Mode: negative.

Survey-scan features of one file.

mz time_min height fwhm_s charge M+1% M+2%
308.775 0.15 5.2e1 8 - - -
310.775 0.20 4.0e1 11 - - -
448.660 0.20 3.7e1 8 - - -
301.776 0.29 4.0e1 16 - - -
300.778 0.32 5.3e1 18 - - -
298.784 0.34 3.3e1 4 - - -
364.714 0.39 3.9e1 23 - - -
361.716 0.39 3.6e1 5 - - -
366.721 0.41 3.8e1 10 - - -
310.778 0.42 3.7e1 6 - - -
298.778 0.48 3.4e1 10 - - -
304.776 0.49 8.6e1 27 - - -
246.926 0.49 3.9e1 17 - - -
361.703 0.53 3.4e1 15 - - -
164.887 0.54 1.0e2 26 - - -
310.772 0.60 4.5e1 9 - - -
306.774 0.61 7.5e1 21 - - -
302.776 0.61 7.0e1 12 - - -
298.785 0.61 3.7e1 10 - - -
450.671 0.63 3.4e1 11 - - -
303.772 0.65 5.4e1 20 - - -
250.934 0.66 4.6e1 8 - - -
246.847 0.70 4.0e1 8 - - -
288.923 0.71 8.8e2 5 - - -
402.902 0.71 5.9e2 4 1 40 34
304.903 0.71 5.0e2 5 - - -
418.879 0.71 4.5e2 4 - - -
273.951 0.71 3.9e2 4 - - -
174.947 0.71 3.7e2 6 - - -
328.916 0.71 2.2e2 4 - - -
290.925 0.71 2.0e2 4 - - -
146.954 0.71 1.5e2 5 - - -
130.977 0.71 1.2e2 4 - - -
214.939 0.71 1.2e2 4 - - -
114.984 0.71 9.0e1 5 - - -
344.894 0.71 7.0e1 4 - - -
118.960 0.71 5.2e1 4 - - -
102.985 0.71 3.5e1 4 - - -
158.971 0.75 3.9e2 6 - - -
131.077 0.78 9.9e1 6 - - -
